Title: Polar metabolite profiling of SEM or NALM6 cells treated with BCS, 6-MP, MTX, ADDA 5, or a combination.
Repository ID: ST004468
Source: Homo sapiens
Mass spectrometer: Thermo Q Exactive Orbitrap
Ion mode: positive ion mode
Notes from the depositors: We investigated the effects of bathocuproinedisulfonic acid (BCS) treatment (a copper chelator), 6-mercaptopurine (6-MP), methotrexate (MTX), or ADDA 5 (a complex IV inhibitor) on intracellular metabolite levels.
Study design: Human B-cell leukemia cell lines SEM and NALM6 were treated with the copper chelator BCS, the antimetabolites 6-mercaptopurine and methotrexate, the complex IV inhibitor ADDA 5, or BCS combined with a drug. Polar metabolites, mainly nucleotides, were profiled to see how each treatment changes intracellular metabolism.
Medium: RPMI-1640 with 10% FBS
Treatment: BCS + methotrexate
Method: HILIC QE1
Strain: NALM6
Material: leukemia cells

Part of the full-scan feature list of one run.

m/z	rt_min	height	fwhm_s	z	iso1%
228.086	6.00	2.8e5	21	-	-
140.034	6.00	2.7e5	26	-	-
181.060	6.00	2.3e5	22	-	-
367.059	6.00	2.1e5	13	-	-
128.070	6.00	2.1e5	72	-	-
121.039	6.00	1.9e5	14	-	-
399.102	6.00	1.8e5	50	-	-
258.108	6.00	1.8e5	10	-	-
143.045	6.00	1.8e5	18	-	-
390.102	6.00	1.7e5	14	-	-
371.054	6.00	1.6e5	11	-	-
88.112	6.00	1.5e5	14	-	-
215.055	6.03	5.2e5	22	-	-
640.035	6.03	4.6e5	11	-	-
317.097	6.03	4.2e5	16	-	-
380.091	6.03	4.1e5	16	-	-
121.062	6.03	4.0e5	16	-	-
116.076	6.03	3.8e5	13	-	-
241.081	6.03	3.4e5	19	-	-
117.067	6.03	3.3e5	19	-	-
690.014	6.03	3.2e5	13	-	-
329.097	6.03	3.0e5	19	-	-
269.076	6.03	2.8e5	18	-	-
414.096	6.03	2.6e5	14	-	-
178.050	6.03	2.3e5	147	-	-
255.097	6.03	2.3e5	14	-	-
389.119	6.03	2.2e5	24	-	-
297.069	6.03	2.2e5	19	-	-
186.039	6.03	2.2e5	13	-	-
304.102	6.03	2.1e5	45	-	-
285.107	6.03	2.0e5	19	-	-
113.034	6.03	1.9e5	38	-	-
360.140	6.03	1.9e5	16	-	-
335.108	6.03	1.9e5	13	-	-
286.055	6.03	1.8e5	13	-	-
138.076	6.03	1.8e5	18	-	-
333.092	6.03	1.7e5	22	-	-
303.118	6.03	1.6e5	85	-	-
226.070	6.03	1.6e5	78	-	-
188.091	6.03	1.5e5	13	-	-
152.016	6.03	1.4e5	16	-	-
227.102	6.03	1.2e5	22	-	-
258.060	6.06	8.2e5	16	-	-
120.061	6.06	8.1e5	13	-	-
127.050	6.06	8.0e5	14	-	-
85.028	6.06	7.6e5	16	-	-
213.087	6.06	7.5e5	26	-	-
111.091	6.06	7.2e5	6	-	-
146.081	6.06	6.7e5	16	-	-
120.070	6.06	6.6e5	18	-	-
289.102	6.06	6.5e5	16	-	-
116.075	6.06	6.2e5	24	-	-
201.050	6.06	5.7e5	16	-	-
221.113	6.06	5.2e5	16	-	-
125.071	6.06	5.1e5	26	-	-
169.060	6.06	4.3e5	27	-	-
379.107	6.06	4.3e5	13	-	-
242.065	6.06	4.3e5	16	-	-
124.093	6.06	4.2e5	13	-	-
120.069	6.06	4.2e5	18	-	-
341.097	6.06	3.8e5	14	-	-
419.129	6.06	3.4e5	14	-	-
433.108	6.06	3.4e5	21	-	-
340.113	6.06	3.2e5	16	-	-
362.085	6.06	3.1e5	16	-	-
317.047	6.06	3.0e5	24	-	-
371.108	6.06	3.0e5	14	-	-
99.055	6.06	3.0e5	26	-	-
315.118	6.06	2.9e5	16	-	-
202.118	6.06	2.9e5	19	-	-
512.096	6.06	2.5e5	14	-	-
316.113	6.06	2.5e5	54	-	-
200.055	6.06	2.5e5	43	-	-
362.108	6.06	2.4e5	19	-	-
289.055	6.06	2.3e5	38	-	-
302.086	6.06	2.3e5	27	-	-
357.092	6.06	2.2e5	19	-	-
244.093	6.06	2.2e5	18	-	-
72.044	6.06	2.2e5	18	-	-
396.113	6.06	2.1e5	11	-	-
299.086	6.06	2.1e5	35	-	-
272.076	6.06	2.1e5	61	-	-
190.107	6.06	2.1e5	14	-	-
157.097	6.06	1.9e5	30	-	-
124.039	6.06	1.6e5	24	-	-
197.055	6.06	1.4e5	16	-	-
246.068	6.08	7.2e5	19	-	-
140.082	6.08	6.6e5	38	-	-
261.060	6.08	5.9e5	24	-	-
321.129	6.08	5.5e5	18	-	-
165.066	6.08	3.7e5	26	-	-
403.097	6.08	3.5e5	21	-	-
279.070	6.08	3.4e5	19	-	-
227.066	6.08	3.3e5	19	-	-
319.113	6.08	3.1e5	24	-	-
118.050	6.08	2.9e5	26	-	-
375.103	6.08	2.6e5	24	-	-
257.089	6.08	2.5e5	29	-	-
384.152	6.08	2.4e5	14	-	-
234.077	6.08	2.4e5	11	-	-
285.071	6.08	2.3e5	80	-	-
193.060	6.08	2.3e5	30	-	-
431.075	6.08	2.2e5	18	-	-
424.108	6.08	2.1e5	32	-	-
223.100	6.08	2.0e5	58	-	-
320.078	6.08	2.0e5	29	-	-
346.124	6.08	1.9e5	78	-	-
296.085	6.08	1.7e5	14	-	-
318.129	6.08	1.7e5	22	-	-
118.065	6.11	2.3e5	30	-	-
147.044	6.14	5.7e5	18	-	-
444.149	6.14	3.1e5	8	-	-
142.095	6.14	2.3e5	13	-	-
116.037	6.14	1.4e5	11	-	-
285.058	6.16	8.3e5	19	-	-
173.092	6.16	6.4e5	27	-	-
119.049	6.16	6.3e5	19	-	-
156.074	6.16	6.1e5	14	-	-
146.980	6.16	5.4e5	43	-	-
87.091	6.16	4.2e5	11	-	-
85.076	6.16	3.6e5	11	-	-
127.076	6.16	3.5e5	18	-	-
455.072	6.16	3.0e5	30	-	-
327.103	6.16	2.8e5	24	-	-
103.086	6.16	2.4e5	13	-	-
390.120	6.16	2.3e5	21	-	-
126.102	6.16	2.2e5	19	-	-
454.176	6.16	2.2e5	14	-	-
144.096	6.16	1.9e5	13	-	-
173.081	6.16	1.9e5	16	-	-
113.023	6.16	1.8e5	16	-	-
148.087	6.16	1.8e5	18	-	-
183.029	6.16	1.6e5	11	-	-
139.086	6.16	1.1e5	21	-	-
345.129	6.16	1.1e5	8	-	-
174.076	6.19	7.8e5	56	-	-
130.067	6.19	6.5e5	18	-	-
176.091	6.19	5.3e5	30	-	-
292.113	6.19	4.4e5	13	-	-
175.071	6.19	4.3e5	29	-	-
198.076	6.19	4.3e5	69	-	-
393.038	6.19	3.6e5	26	-	-
112.087	6.19	3.1e5	18	-	-
215.102	6.19	2.7e5	40	-	-
209.044	6.19	2.6e5	19	-	-
284.069	6.19	2.0e5	18	-	-
155.034	6.19	1.7e5	10	-	-
95.060	6.19	1.7e5	56	-	-
185.044	6.19	1.6e5	38	-	-
256.106	6.19	1.3e5	10	-	-
300.069	6.19	1.2e5	10	-	-
215.074	6.19	1.1e5	13	-	-
227.055	6.22	3.7e5	19	-	-
213.106	6.24	2.4e5	24	-	-
318.118	6.24	2.2e5	24	-	-
151.086	6.24	1.1e5	24	-	-
102.128	6.27	6.3e5	56	-	-
525.146	6.27	4.3e5	22	-	-
197.044	6.27	3.5e5	29	-	-
247.128	6.27	2.8e5	18	-	-
385.127	6.27	1.9e5	13	-	-
223.071	6.27	1.7e5	24	-	-
152.070	6.27	1.5e5	8	-	-
251.095	6.29	5.7e5	56	-	-
148.097	6.29	3.2e5	16	-	-
307.065	6.29	2.6e5	18	-	-
397.070	6.29	2.4e5	74	-	-
244.129	6.29	2.2e5	21	-	-
246.097	6.29	2.0e5	48	-	-
208.103	6.29	1.6e5	14	-	-
417.075	6.29	1.6e5	8	-	-
150.055	6.29	1.5e5	19	-	-
292.066	6.29	1.2e5	11	-	-
198.149	6.29	1.0e5	13	-	-
367.017	6.32	1.6e5	11	-	-
448.119	6.32	1.3e5	10	-	-
90.091	6.32	1.2e5	11	-	-
350.156	6.35	1.7e5	82	-	-
146.117	6.35	1.3e5	11	-	-
311.087	6.35	1.2e5	11	-	-
153.066	6.37	7.5e5	22	-	-
416.083	6.37	7.1e5	62	-	-
810.132	6.37	4.8e5	10	-	-
358.367	6.37	3.6e5	157	-	-
291.118	6.37	3.2e5	37	-	-
734.568	6.37	2.9e5	66	-	-
417.113	6.37	2.9e5	26	-	-
294.115	6.37	2.8e5	80	-	-
461.358	6.37	2.7e5	50	-	-
267.083	6.37	2.1e5	67	-	-
344.058	6.37	2.1e5	32	-	-
356.167	6.37	2.1e5	79	-	-
762.593	6.37	2.1e5	67	-	-
519.259	6.37	2.0e5	67	-	-
746.604	6.37	1.8e5	63	-	-
413.064	6.37	1.8e5	24	-	-
362.157	6.37	1.8e5	69	-	-
213.123	6.37	1.7e5	14	-	-
412.389	6.37	1.6e5	43	-	-
390.102	6.37	1.5e5	18	-	-
150.127	6.37	1.5e5	30	-	-
548.228	6.37	1.4e5	21	-	-
386.119	6.37	1.3e5	10	-	-
208.045	6.40	7.6e5	48	-	-
321.092	6.40	6.0e5	61	-	-
236.014	6.40	5.4e5	26	-	-
370.168	6.40	2.3e5	63	-	-
233.113	6.40	2.2e5	59	-	-
406.097	6.40	2.1e5	30	-	-
346.087	6.40	1.8e5	22	-	-
286.055	6.40	1.8e5	56	-	-
522.251	6.40	1.5e5	64	-	-
136.112	6.40	1.3e5	40	-	-
184.060	6.43	8.3e5	59	-	-
256.045	6.43	8.3e5	19	-	-
190.034	6.43	6.6e5	48	-	-
168.076	6.43	6.1e5	51	-	-
150.076	6.43	5.6e5	22	-	-
279.118	6.43	3.6e5	30	-	-
789.618	6.43	2.6e5	66	-	-
125.092	6.43	2.2e5	14	-	-
126.055	6.43	2.2e5	87	-	-
410.373	6.43	2.0e5	53	-	-
428.384	6.43	1.9e5	77	-	-
663.452	6.43	1.5e5	29	-	-
436.222	6.43	1.4e5	16	-	-
179.081	6.43	1.4e5	67	-	-
718.573	6.43	1.3e5	34	-	-
154.043	6.45	4.1e5	13	-	-
225.071	6.45	2.2e5	46	-	-
246.001	6.45	1.8e5	55	-	-
293.106	6.45	1.7e5	26	-	-
332.097	6.45	1.3e5	14	-	-
163.098	6.48	3.2e5	8	-	-
254.121	6.48	9.2e4	14	-	-
379.087	6.51	2.3e5	18	-	-
307.039	6.51	1.6e5	8	-	-
160.097	6.51	1.6e5	19	-	-
239.148	6.51	1.6e5	72	-	-
811.602	6.51	1.4e5	19	-	-
196.108	6.51	1.3e5	13	-	-
172.133	6.51	1.3e5	14	-	-
201.050	6.54	6.6e5	22	-	-
203.056	6.54	3.0e5	21	-	-
160.060	6.54	2.9e5	40	-	-
216.050	6.54	2.9e5	26	-	-
243.047	6.54	2.5e5	16	-	-
109.039	6.54	2.5e5	21	-	-
186.039	6.54	2.3e5	32	-	-
203.074	6.54	2.1e5	18	-	-
179.063	6.54	1.7e5	104	-	-
688.113	6.54	1.6e5	14	-	-
354.227	6.54	1.3e5	32	-	-
185.064	6.54	1.1e5	10	-	-
318.079	6.56	4.9e5	26	-	-
315.118	6.56	3.3e5	24	-	-
332.075	6.56	3.2e5	18	-	-
248.061	6.56	2.9e5	16	-	-
371.108	6.56	2.1e5	29	-	-
112.076	6.56	1.8e5	80	-	-
338.157	6.56	1.5e5	35	-	-
194.044	6.56	1.4e5	10	-	-
279.058	6.56	1.4e5	10	-	-
140.070	6.56	1.2e5	22	-	-
149.034	6.59	2.7e5	22	-	-
121.039	6.62	8.9e5	21	-	-
144.065	6.62	7.8e5	50	-	-
123.055	6.62	5.8e5	27	-	-
173.021	6.62	3.4e5	16	-	-
203.058	6.62	2.8e5	13	-	-
204.063	6.62	2.5e5	19	-	-
98.984	6.62	1.8e5	10	-	-
344.097	6.62	1.6e5	64	-	-
162.039	6.62	1.6e5	48	-	-
285.107	6.62	1.4e5	8	-	-
136.021	6.62	1.4e5	16	-	-
163.079	6.62	1.1e5	18	-	-
230.066	6.64	7.5e5	58	-	-
252.107	6.64	6.9e5	48	-	-
305.001	6.64	2.3e5	18	-	-
163.071	6.64	2.0e5	22	-	-
188.074	6.64	1.6e5	6	-	-
119.081	6.64	1.2e5	16	-	-
168.011	6.67	1.8e5	48	-	-
135.080	6.67	1.3e5	11	-	-
123.079	6.70	7.5e5	16	-	-
124.051	6.70	3.0e5	24	-	-
124.092	6.72	8.5e5	10	-	-
761.587	6.72	6.5e5	72	-	-
142.050	6.72	6.2e5	87	-	-
313.102	6.72	5.6e5	74	-	-
159.076	6.72	5.3e5	21	-	-
146.044	6.72	5.2e5	43	-	-
290.086	6.72	4.1e5	37	-	-
353.043	6.72	4.1e5	16	-	-
395.054	6.72	3.7e5	16	-	-
124.094	6.72	3.2e5	30	-	-
295.113	6.72	3.2e5	30	-	-
787.603	6.72	3.0e5	69	-	-
325.007	6.72	2.9e5	18	-	-
150.066	6.72	2.9e5	18	-	-
356.108	6.72	2.5e5	42	-	-
322.113	6.72	2.2e5	67	-	-
301.102	6.72	2.2e5	82	-	-
426.096	6.72	2.1e5	29	-	-
264.107	6.72	1.7e5	58	-	-
403.118	6.72	1.7e5	64	-	-
318.092	6.72	1.6e5	18	-	-
364.123	6.72	1.6e5	63	-	-
299.087	6.72	1.4e5	40	-	-
220.100	6.72	1.4e5	21	-	-
110.023	6.72	1.2e5	18	-	-
190.071	6.75	8.6e5	18	-	-
171.112	6.75	8.4e5	63	-	-
266.087	6.75	8.4e5	61	-	-
235.092	6.75	8.4e5	19	-	-
260.076	6.75	7.5e5	55	-	-
358.124	6.75	7.5e5	30	-	-
230.113	6.75	6.5e5	24	-	-
326.088	6.75	6.2e5	16	-	-
244.081	6.75	6.2e5	18	-	-
89.034	6.75	6.2e5	14	-	-
75.055	6.75	6.0e5	82	-	-
264.071	6.75	5.6e5	51	-	-
354.083	6.75	4.9e5	8	-	-
315.081	6.75	4.6e5	34	-	-
298.093	6.75	4.4e5	16	-	-
348.092	6.75	4.2e5	43	-	-
305.097	6.75	4.1e5	32	-	-
236.076	6.75	3.9e5	42	-	-
342.048	6.75	3.8e5	8	-	-
138.055	6.75	3.8e5	88	-	-
244.190	6.75	3.4e5	72	-	-
181.060	6.75	3.3e5	32	-	-
292.066	6.75	3.1e5	27	-	-
463.119	6.75	3.1e5	14	-	-
280.102	6.75	3.0e5	59	-	-
171.040	6.75	3.0e5	55	-	-
332.060	6.75	3.0e5	37	-	-
212.055	6.75	2.9e5	43	-	-
139.074	6.75	2.8e5	27	-	-
180.086	6.75	2.6e5	43	-	-
374.119	6.75	2.6e5	37	-	-
218.065	6.75	2.5e5	85	-	-
305.134	6.75	2.4e5	29	-	-
333.092	6.75	2.4e5	30	-	-
407.021	6.75	2.4e5	35	-	-
129.066	6.75	2.3e5	30	-	-
334.113	6.75	2.2e5	63	-	-
349.087	6.75	2.1e5	51	-	-
124.077	6.75	2.1e5	14	-	-
137.082	6.75	2.1e5	85	-	-
206.066	6.75	2.1e5	77	-	-
240.050	6.75	2.0e5	61	-	-
380.118	6.75	2.0e5	64	-	-
303.049	6.75	2.0e5	14	-	-
297.069	6.75	1.9e5	35	-	-
269.076	6.75	1.9e5	40	-	-
229.199	6.75	1.8e5	64	-	-
283.078	6.75	1.8e5	64	-	-
194.117	6.75	1.7e5	59	-	-
378.169	6.75	1.7e5	71	-	-
368.108	6.75	1.7e5	27	-	-
359.039	6.75	1.7e5	18	-	-
381.171	6.75	1.6e5	18	-	-
312.126	6.75	1.5e5	48	-	-
126.066	6.75	1.5e5	67	-	-
277.074	6.75	1.5e5	32	-	-
301.048	6.75	1.5e5	6	-	-
330.081	6.75	1.5e5	27	-	-
373.124	6.75	1.4e5	32	-	-
525.146	6.75	1.4e5	10	-	-
324.092	6.75	1.4e5	40	-	-
350.108	6.75	1.3e5	35	-	-
147.091	6.75	1.3e5	34	-	-
234.148	6.75	1.3e5	59	-	-
703.573	6.75	1.3e5	32	-	-
431.093	6.75	1.3e5	13	-	-
288.119	6.75	1.2e5	27	-	-
345.092	6.75	1.2e5	18	-	-
220.081	6.78	8.7e5	83	-	-
124.082	6.78	7.3e5	53	-	-
104.070	6.78	5.9e5	21	-	-
410.082	6.78	4.8e5	14	-	-
273.071	6.78	4.6e5	26	-	-
199.071	6.78	3.7e5	26	-	-
331.044	6.78	2.7e5	16	-	-
320.097	6.78	2.6e5	37	-	-
156.076	6.78	2.6e5	29	-	-
304.113	6.78	2.1e5	55	-	-
195.037	6.78	1.9e5	18	-	-
378.103	6.78	1.9e5	61	-	-
335.108	6.78	1.7e5	14	-	-
202.180	6.78	1.5e5	71	-	-
151.050	6.78	1.4e5	19	-	-
160.096	6.78	1.4e5	40	-	-
245.113	6.78	1.3e5	13	-	-
195.122	6.80	3.0e5	83	-	-
381.053	6.80	2.5e5	21	-	-
406.070	6.80	1.8e5	14	-	-
